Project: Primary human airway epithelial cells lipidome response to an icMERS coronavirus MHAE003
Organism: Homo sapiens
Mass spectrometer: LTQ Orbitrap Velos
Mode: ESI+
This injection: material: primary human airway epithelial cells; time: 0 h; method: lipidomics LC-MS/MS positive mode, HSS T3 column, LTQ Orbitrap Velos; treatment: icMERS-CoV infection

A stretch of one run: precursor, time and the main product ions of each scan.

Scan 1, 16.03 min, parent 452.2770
434.4821[1.00] 312.0624[0.66] 435.4687[0.35]

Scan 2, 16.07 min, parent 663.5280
551.5740[1.00] 607.5383[0.58] 631.7023[0.36] 524.5326[0.33] 550.6328[0.24] 558.6335[0.15] 655.1957[0.11] 542.6030[0.10] 616.6865[0.10] 588.6439[0.07] 600.7100[0.06] 502.5581[0.04] 645.6388[0.04] 412.3618[0.04] 543.6365[0.03] 571.6343[0.03] 646.7089[0.03] 485.5820[0.03]

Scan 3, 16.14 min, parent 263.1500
207.2126[1.00] 123.1309[0.34] 217.2751[0.21] 246.2571[0.19] 221.2808[0.11] 109.1281[0.10] 207.8132[0.10] 133.1628[0.09] 95.1242[0.07] 153.0554[0.07] 226.2720[0.06] 178.1872[0.05] 181.1629[0.05] 179.8900[0.04] 164.2041[0.04]

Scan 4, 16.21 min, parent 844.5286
227.2178[1.00] 827.6272[0.44] 659.8436[0.25] 487.5116[0.06] 531.5781[0.05] 745.2119[0.04] 227.9441[0.04] 732.8162[0.03]

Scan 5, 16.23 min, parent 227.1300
165.1496[1.00] 209.2640[0.92] 133.1016[0.37] 139.1149[0.12] 210.0628[0.11] 169.0608[0.10] 121.1508[0.09] 183.1467[0.04] 170.1583[0.04] 147.1270[0.03]

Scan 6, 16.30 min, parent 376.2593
293.3470[1.00] 302.3277[0.56] 357.4391[0.34] 233.2198[0.19] 292.3611[0.17] 334.6931[0.15] 344.3195[0.14] 316.2938[0.13] 367.9380[0.12] 251.7616[0.10] 313.3319[0.09] 298.3047[0.09] 304.2441[0.09] 136.9998[0.08] 299.2218[0.08] 161.1143[0.07] 317.3173[0.07] 278.3476[0.06]

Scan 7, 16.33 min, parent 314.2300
297.3065[1.00] 185.2240[0.05] 258.2867[0.05] 149.1944[0.04] 271.8336[0.04] 254.3192[0.04] 184.1837[0.03]

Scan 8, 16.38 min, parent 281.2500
245.2972[1.00] 223.2812[0.49] 225.1986[0.37] 123.1462[0.33] 221.1971[0.26] 207.1859[0.25] 235.2667[0.17] 264.2925[0.17] 224.2220[0.16] 109.1360[0.15] 197.1814[0.15] 149.1772[0.14] 163.1640[0.14] 151.1825[0.13] 183.2342[0.13] 205.2179[0.12] 193.2416[0.12] 211.2485[0.12]

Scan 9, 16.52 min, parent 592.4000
103.0389[1.00] 104.0423[0.21] 105.0430[0.12] 279.2212[0.12] 278.2188[0.10] 165.0905[0.09] 277.2169[0.09] 121.0644[0.08] 147.0646[0.07] 233.1889[0.07] 147.0800[0.06] 166.0939[0.06] 234.1927[0.05] 133.0854[0.04] 235.1960[0.03] 140.1431[0.03] 235.1162[0.03] 379.7943[0.03]

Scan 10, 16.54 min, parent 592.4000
462.3774[1.00] 575.5336[0.92] 574.5565[0.90] 463.3683[0.82] 235.1937[0.39] 461.3814[0.39] 278.2966[0.34] 322.3463[0.32] 277.3042[0.30] 279.2341[0.28] 236.1922[0.27] 209.2322[0.18] 321.3569[0.18] 323.3201[0.17] 479.5330[0.17] 280.2119[0.17] 573.7181[0.15] 165.1519[0.13]

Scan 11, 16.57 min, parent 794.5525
647.4282[1.00] 563.3702[0.79] 665.4384[0.19] 581.3810[0.10] 629.4164[0.06]

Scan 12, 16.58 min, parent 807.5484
647.4282[1.00] 563.3699[0.31] 665.4382[0.29] 731.4851[0.16] 749.4955[0.14] 581.3815[0.05] 629.4171[0.04] 807.5488[0.04] 591.3646[0.03]

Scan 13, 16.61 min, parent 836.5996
563.3698[1.00] 647.4276[0.68] 581.3812[0.17] 591.3645[0.12] 665.4370[0.10] 507.3083[0.09] 479.3125[0.08] 497.3221[0.06] 489.2983[0.04] 207.9988[0.04] 545.3584[0.04] 462.2867[0.03] 731.4822[0.03]

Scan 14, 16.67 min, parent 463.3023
405.3824[1.00] 445.5409[0.49] 446.3816[0.27] 370.8704[0.24] 444.4996[0.17] 455.0369[0.06] 407.3333[0.06] 431.4898[0.05] 417.4589[0.05] 350.4274[0.05] 406.4052[0.04] 362.3599[0.04] 418.4898[0.04] 363.4132[0.03]

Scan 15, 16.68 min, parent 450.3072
405.4054[1.00] 432.4940[0.13] 433.5094[0.13]

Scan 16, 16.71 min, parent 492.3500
363.2740[1.00] 364.2774[0.69] 379.2691[0.11] 380.2750[0.08] 393.3212[0.07] 418.2214[0.07] 394.3278[0.06] 281.1953[0.04] 140.1433[0.04] 337.2707[0.03]

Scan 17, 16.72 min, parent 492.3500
405.4197[1.00] 364.4377[0.63] 474.5247[0.40] 379.4443[0.33] 473.5480[0.15] 483.7807[0.08] 436.4604[0.07] 433.5318[0.06] 418.4273[0.05] 365.3472[0.05] 434.5216[0.04] 281.3519[0.04] 475.4878[0.04]

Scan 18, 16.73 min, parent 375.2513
375.2512[1.00] 291.1940[0.97] 274.1674[0.09] 318.1810[0.08] 259.1440[0.05] 255.2317[0.04]

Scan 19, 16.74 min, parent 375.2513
291.2732[1.00] 274.2503[0.68] 259.1985[0.27] 318.2792[0.22] 317.3173[0.17] 357.4412[0.11] 292.2635[0.08] 255.3045[0.07] 331.3751[0.06] 217.1516[0.04] 290.3119[0.03] 301.3263[0.03] 319.2380[0.03] 275.2076[0.03]

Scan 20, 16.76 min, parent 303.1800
247.0371[1.00] 219.2777[0.65] 190.9594[0.42] 257.3178[0.27] 181.1724[0.17] 135.0420[0.15] 149.1566[0.12] 233.2206[0.10] 189.2321[0.10] 229.2841[0.09] 136.0049[0.07] 179.1674[0.07] 286.2578[0.06] 177.1999[0.06] 258.1170[0.06] 230.1680[0.05] 231.2899[0.04] 191.7737[0.03]

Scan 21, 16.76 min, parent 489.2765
415.2030[1.00] 359.1410[0.35] 471.2656[0.18] 433.2122[0.13] 311.1640[0.10] 283.1093[0.10] 303.0776[0.07] 377.1515[0.07] 149.0599[0.05] 376.2458[0.03] 386.3170[0.03] 227.0470[0.03]

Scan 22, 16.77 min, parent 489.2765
471.4283[1.00] 433.3598[0.19] 415.3617[0.08] 472.4599[0.07] 311.2761[0.04]

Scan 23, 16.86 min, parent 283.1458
227.2157[1.00] 266.3362[0.47] 123.1105[0.24] 165.1869[0.18] 248.2170[0.12] 97.1353[0.11] 127.1182[0.10] 228.0049[0.09] 111.1189[0.08] 153.0189[0.08] 255.3118[0.07] 198.2445[0.06]

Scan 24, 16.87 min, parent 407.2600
186.1361[1.00] 149.0599[0.75] 185.1285[0.67] 140.1432[0.52] 304.1846[0.37] 305.1892[0.30] 168.1256[0.29] 215.1424[0.21] 253.2137[0.19] 285.1459[0.16] 323.1456[0.16] 377.2640[0.14] 251.1944[0.14] 337.1739[0.14] 151.9455[0.13] 135.0800[0.12] 325.6887[0.12] 215.7842[0.11]

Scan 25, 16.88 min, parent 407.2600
304.2837[1.00] 305.2533[0.46] 376.3871[0.44] 377.3693[0.43] 303.2871[0.36] 389.4314[0.18] 185.1846[0.05] 186.1682[0.05] 305.9087[0.04] 375.3832[0.04]

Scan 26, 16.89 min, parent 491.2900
417.2188[1.00] 473.2818[0.28] 361.1565[0.25] 363.1718[0.07] 363.2740[0.06] 491.2867[0.06] 136.0524[0.04]

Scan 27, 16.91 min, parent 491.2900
473.4008[1.00] 417.3392[0.26] 435.3276[0.21] 474.0808[0.07] 363.3662[0.06] 419.3858[0.04]

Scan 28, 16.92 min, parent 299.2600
271.2824[1.00] 215.1426[0.27] 270.2795[0.25] 282.2516[0.24] 135.1167[0.19] 149.0597[0.19] 281.1888[0.19] 264.2406[0.18]

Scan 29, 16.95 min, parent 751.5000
649.4329[1.00] 565.3754[0.47] 593.3700[0.29] 564.3723[0.26] 648.4293[0.24] 509.3124[0.20] 583.3854[0.19] 508.3106[0.17] 464.2923[0.14] 463.2887[0.14] 407.2258[0.13] 592.3670[0.13] 667.4439[0.13] 547.3652[0.12] 582.3828[0.10] 408.2282[0.09] 491.3040[0.09] 490.3009[0.09]

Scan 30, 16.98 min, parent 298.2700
281.3255[1.00] 280.3383[0.65] 263.2369[0.42] 245.2471[0.11] 263.8471[0.05]

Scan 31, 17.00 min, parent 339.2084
283.2654[1.00] 283.8971[0.15] 321.3909[0.11]

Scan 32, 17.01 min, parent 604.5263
604.5280[1.00] 492.4020[0.41] 140.1433[0.38] 465.3905[0.11] 380.2765[0.08] 353.2656[0.06] 141.1467[0.02] 277.2164[0.02] 491.4145[0.01]

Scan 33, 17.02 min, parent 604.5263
492.5303[1.00] 465.5605[0.18] 380.3947[0.14] 587.5770[0.10] 353.3755[0.05] 493.3504[0.05] 464.5589[0.04] 140.1268[0.03]

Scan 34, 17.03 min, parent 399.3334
299.2828[1.00] 381.4197[0.42] 199.1119[0.15] 255.3130[0.08] 339.3516[0.07] 343.4146[0.06] 382.4317[0.05] 300.1198[0.05] 380.3794[0.04] 353.4347[0.04] 340.3970[0.04] 355.4070[0.04]

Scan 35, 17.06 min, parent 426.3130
408.4928[1.00] 409.4741[0.92] 381.4385[0.32] 363.3644[0.30] 339.4027[0.27] 394.4622[0.12] 366.4190[0.12] 380.4230[0.11] 260.2766[0.09] 352.3823[0.08] 418.0127[0.07] 296.2131[0.06] 210.2639[0.06] 379.1493[0.06] 367.2958[0.05] 267.3127[0.05] 349.3805[0.05] 304.3810[0.05]

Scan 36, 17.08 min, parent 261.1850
177.1610[1.00] 163.1581[0.96] 243.2728[0.75] 149.1023[0.73] 135.1048[0.46] 205.1927[0.44] 139.1057[0.16] 201.2269[0.14] 177.7955[0.08] 175.2172[0.07] 244.2536[0.07] 215.2657[0.06] 149.9311[0.06] 187.2164[0.06] 161.1042[0.06] 173.1779[0.05] 165.0291[0.04]

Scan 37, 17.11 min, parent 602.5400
490.5862[1.00] 140.1127[0.18] 585.5804[0.12] 489.6735[0.11] 593.8426[0.11] 584.6678[0.08] 491.4297[0.04]

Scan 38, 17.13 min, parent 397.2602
379.4107[1.00] 275.2651[0.56] 341.2971[0.20] 149.0980[0.18] 337.3683[0.18] 378.4526[0.17] 351.4197[0.12] 323.3008[0.11] 361.4207[0.11] 285.3267[0.10] 257.2244[0.09] 380.4186[0.08] 283.2649[0.07] 219.2297[0.05] 163.1547[0.05] 153.1560[0.04] 365.3929[0.03] 339.3129[0.03]

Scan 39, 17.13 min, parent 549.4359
438.3155[1.00] 437.3106[0.84] 283.1876[0.42] 549.4357[0.30] 395.3128[0.24] 396.3162[0.14] 284.1906[0.09] 309.2029[0.04] 365.2664[0.03]

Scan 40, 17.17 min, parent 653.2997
597.4040[1.00] 635.5323[0.24] 541.3401[0.19] 579.5325[0.12] 644.7668[0.11] 636.6232[0.07] 593.5605[0.06] 595.6548[0.05] 581.5332[0.05] 607.6249[0.04] 621.6279[0.04]

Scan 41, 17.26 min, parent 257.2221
112.1531[1.00] 155.1946[0.65] 201.2112[0.35] 187.2284[0.22] 74.0938[0.19] 215.2578[0.14] 229.2667[0.10] 135.1476[0.09] 145.1042[0.08] 199.2469[0.06] 240.1473[0.06] 214.2613[0.06] 211.1502[0.05] 155.8291[0.04] 158.1557[0.04] 187.9445[0.03] 200.1618[0.03]

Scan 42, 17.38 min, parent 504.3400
374.3380[1.00] 373.3542[0.47] 375.3264[0.37] 486.4773[0.35] 487.4757[0.17] 209.2180[0.06] 210.2370[0.06] 235.2166[0.06] 322.3801[0.04] 236.1923[0.04] 278.3301[0.04] 103.0741[0.04] 485.5901[0.03] 279.3106[0.03]

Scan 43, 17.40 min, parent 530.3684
485.4882[1.00] 373.3314[0.96] 404.4507[0.46] 512.5387[0.39] 359.3714[0.12] 513.5760[0.12] 467.4202[0.12] 486.5804[0.11] 442.5158[0.11] 521.8105[0.08] 472.5796[0.07] 495.5737[0.06] 318.1856[0.06] 469.7408[0.06] 133.1382[0.05] 374.2348[0.05] 474.5791[0.04] 431.5198[0.04]

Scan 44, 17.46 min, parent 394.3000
377.4115[1.00] 205.2511[0.78] 378.0169[0.06] 310.2838[0.05] 338.3488[0.04] 349.3738[0.04] 337.3777[0.03]

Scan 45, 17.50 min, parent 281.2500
263.3137[1.00] 245.2878[0.24] 235.2804[0.14] 223.2689[0.08] 123.1180[0.05] 207.1942[0.04] 221.1962[0.03] 181.2340[0.03] 179.1982[0.03] 165.2054[0.03]

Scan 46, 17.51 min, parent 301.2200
283.2970[1.00] 245.1571[0.67] 140.1797[0.49] 264.0017[0.27] 217.1748[0.23] 149.1432[0.20] 243.2574[0.19] 201.2539[0.17] 292.0476[0.16] 231.2748[0.13] 179.2267[0.12] 255.2431[0.12] 135.1581[0.12] 189.1550[0.12] 203.2057[0.09] 259.2651[0.09] 241.2783[0.09] 284.2800[0.09]

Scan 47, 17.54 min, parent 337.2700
281.2961[1.00] 291.3352[0.69] 123.1362[0.38] 320.3925[0.37] 149.1700[0.30] 137.1769[0.28] 151.1112[0.24] 253.3042[0.24] 221.2519[0.20] 261.2863[0.18] 135.1246[0.18] 305.3557[0.14] 167.0803[0.14] 283.3381[0.14] 153.1451[0.12] 207.2538[0.12] 113.1384[0.12] 161.2032[0.12]

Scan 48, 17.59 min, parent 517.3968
431.5010[1.00] 487.5398[0.44] 364.4362[0.26] 461.4602[0.21] 499.5472[0.08] 362.3952[0.07] 390.4471[0.05] 363.4394[0.04]

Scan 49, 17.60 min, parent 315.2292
259.3156[1.00] 257.3229[0.93] 149.1770[0.84] 215.1947[0.46] 203.1410[0.44] 165.2002[0.35] 193.2037[0.31] 117.1585[0.31] 151.1750[0.29] 189.2388[0.25] 191.2179[0.22] 135.1355[0.20] 216.1248[0.20] 247.2363[0.17] 207.0056[0.17] 150.0488[0.17] 232.0781[0.16] 288.3167[0.16]

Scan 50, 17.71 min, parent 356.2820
269.1318[1.00] 339.4220[0.98] 300.3609[0.22] 337.4093[0.13] 299.3691[0.11] 263.3269[0.11] 270.0889[0.10] 271.2359[0.09] 342.3757[0.07] 340.2217[0.07] 151.0432[0.06] 198.2226[0.04] 259.2719[0.04]

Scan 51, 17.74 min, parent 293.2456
237.2875[1.00] 257.3220[0.85] 235.2765[0.64] 139.1537[0.54] 123.0982[0.46] 109.1039[0.43] 276.3416[0.43] 179.1282[0.41] 125.1596[0.36] 194.1087[0.27] 249.3145[0.25] 178.2250[0.22] 140.0613[0.20] 83.0597[0.19] 124.0133[0.19] 258.2467[0.16] 125.8408[0.15]

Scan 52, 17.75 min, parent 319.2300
301.3159[1.00] 197.1698[0.72] 149.0646[0.18] 119.0803[0.14] 201.2527[0.13] 179.2202[0.11] 165.1803[0.08] 273.3313[0.08] 191.1928[0.06] 235.2279[0.06] 135.0718[0.06] 300.2220[0.05] 123.1525[0.05] 283.3008[0.04] 175.1577[0.04] 217.2298[0.04] 221.2798[0.04] 198.0804[0.03]

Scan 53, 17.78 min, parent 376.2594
358.4015[1.00] 293.3126[0.29] 302.3525[0.17] 331.3504[0.08] 320.2275[0.08] 318.3879[0.08] 330.3586[0.08] 313.3594[0.06] 257.2693[0.06] 303.3711[0.05] 344.4064[0.05] 292.3594[0.03] 258.2874[0.03]

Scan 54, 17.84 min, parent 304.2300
286.2167[1.00] 304.2268[0.43] 246.1852[0.04]

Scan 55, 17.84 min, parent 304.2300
286.3227[1.00] 286.9947[0.13]

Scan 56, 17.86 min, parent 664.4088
615.4541[1.00] 157.0456[0.30] 608.6390[0.29] 271.1249[0.24] 551.5988[0.11] 552.6071[0.09] 607.6473[0.09] 646.6855[0.06] 614.0698[0.05] 573.5519[0.05] 647.7280[0.03] 229.2826[0.03] 501.4849[0.03]

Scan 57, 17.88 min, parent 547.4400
547.4440[1.00] 461.3833[0.93] 349.2586[0.46] 435.3192[0.20] 393.3209[0.11] 444.3813[0.03] 474.3913[0.03]

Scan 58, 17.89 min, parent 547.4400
435.4744[1.00] 349.4234[0.57] 530.5776[0.34] 529.6079[0.13] 462.1880[0.13] 517.7000[0.12] 282.3518[0.06] 491.5434[0.06] 379.3670[0.05] 460.8031[0.05] 405.4958[0.03]

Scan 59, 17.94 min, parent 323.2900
287.3384[1.00] 109.1455[0.23] 277.3172[0.19] 249.2296[0.16] 135.1277[0.15] 137.1114[0.15] 281.3420[0.10] 121.1334[0.10] 195.2249[0.08] 266.7078[0.07] 169.2120[0.06]

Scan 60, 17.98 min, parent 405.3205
251.2570[1.00] 333.3856[0.31] 390.4505[0.29] 388.4687[0.14] 251.9396[0.12] 303.3489[0.12] 279.2753[0.08] 347.3846[0.07] 345.4099[0.07] 386.4197[0.06] 304.3236[0.06] 349.4162[0.06] 359.3904[0.05] 363.4483[0.05] 317.3434[0.04] 149.1550[0.04] 332.4096[0.04] 369.6933[0.04]

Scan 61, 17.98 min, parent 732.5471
133.0858[1.00] 184.0732[0.51] 177.1119[0.26] 117.0909[0.16] 97.1012[0.06] 131.0703[0.05] 111.1168[0.04] 257.2469[0.04] 169.1952[0.03]

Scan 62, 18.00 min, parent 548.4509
548.4521[1.00] 436.3271[0.14] 394.3275[0.09] 437.3313[0.08] 393.3209[0.07] 281.1959[0.04] 395.3333[0.02] 282.2012[0.02] 420.3442[0.01] 476.4064[0.01] 419.3347[0.01] 138.1281[0.01] 307.2117[0.01]

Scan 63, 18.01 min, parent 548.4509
436.5024[1.00] 437.4915[0.41] 393.4751[0.21] 281.3316[0.13] 462.5369[0.06] 282.3154[0.05] 463.5272[0.03] 395.4567[0.03]

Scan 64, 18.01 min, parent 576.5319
576.5332[1.00] 140.1433[0.90] 464.4069[0.63] 352.2816[0.21] 437.3961[0.20] 325.2711[0.14] 213.1456[0.05]

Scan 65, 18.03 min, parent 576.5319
464.5374[1.00] 437.5351[0.23] 352.3720[0.11] 430.3220[0.06] 465.4494[0.05] 559.5215[0.04] 558.6072[0.04] 463.7222[0.04] 325.3554[0.04] 140.1314[0.04]

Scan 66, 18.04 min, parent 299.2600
281.3501[1.00] 169.2215[0.28] 96.0578[0.17] 215.2747[0.11] 115.0714[0.09] 199.2469[0.08] 241.2549[0.08] 272.2205[0.06] 152.1968[0.03]

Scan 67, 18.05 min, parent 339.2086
283.1460[1.00] 217.1222[0.14] 189.1273[0.10] 227.0831[0.08] 149.0596[0.08] 175.1118[0.06] 149.0961[0.05] 321.1850[0.05] 189.0910[0.04] 95.0857[0.03]

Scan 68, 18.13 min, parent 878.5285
271.0476[1.00] 843.6699[0.91] 861.9160[0.39] 842.7583[0.26] 385.4468[0.22] 860.8285[0.16] 229.2559[0.16] 499.4525[0.15] 765.8129[0.14] 613.4320[0.13] 457.4190[0.11] 815.6412[0.10] 384.7842[0.10] 693.6703[0.10] 791.7609[0.10] 573.4270[0.09] 793.5138[0.09] 801.7029[0.09]

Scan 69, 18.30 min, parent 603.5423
140.1433[1.00] 240.1568[0.16] 603.5438[0.15] 491.4182[0.13] 379.2925[0.11] 464.4070[0.07] 352.2817[0.07]

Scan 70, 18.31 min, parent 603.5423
594.7803[1.00] 140.1328[0.77] 490.6990[0.73] 492.4779[0.51] 517.5637[0.47] 573.6467[0.40] 585.6380[0.39] 555.6703[0.35] 463.6650[0.23] 586.7028[0.19] 558.6572[0.17] 545.6206[0.17] 465.4122[0.15] 450.4965[0.12] 543.5078[0.12] 503.7128[0.12] 493.3688[0.11] 448.6826[0.11]

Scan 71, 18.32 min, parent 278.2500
260.3036[1.00] 141.1304[0.80] 152.1674[0.47] 166.1491[0.36] 138.1595[0.10] 193.1680[0.09] 151.1800[0.06] 136.1293[0.04] 238.1093[0.04] 166.8856[0.04] 222.2813[0.04] 190.2110[0.04] 235.2839[0.04] 154.8620[0.03]

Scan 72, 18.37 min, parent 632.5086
520.5408[1.00] 519.5942[0.38] 478.5628[0.30] 546.6398[0.29] 477.5793[0.28] 545.6309[0.28] 433.4815[0.09] 434.4888[0.07] 559.6010[0.05] 365.4256[0.05] 560.6400[0.05] 521.1637[0.05] 617.6804[0.03] 558.6579[0.03]

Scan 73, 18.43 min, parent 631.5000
631.5004[1.00] 545.4404[0.17] 519.3760[0.17] 477.3779[0.16] 433.3154[0.09] 140.1433[0.05] 365.2527[0.03] 616.4783[0.02] 459.3672[0.02] 559.4575[0.02] 558.4490[0.01] 463.3127[0.01] 103.0390[0.01] 518.4335[0.01] 475.3970[0.01] 575.4360[0.01] 141.1465[0.01] 502.3853[0.01]

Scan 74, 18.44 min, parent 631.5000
519.5352[1.00] 545.5715[0.88] 433.4780[0.28] 477.5381[0.23] 518.6122[0.10] 616.6776[0.08] 558.6061[0.07] 493.5592[0.06] 575.5988[0.05] 520.2168[0.05] 546.3790[0.05] 559.6169[0.05] 463.4302[0.04] 476.5545[0.04] 601.6826[0.03] 613.7073[0.03] 478.5270[0.03]
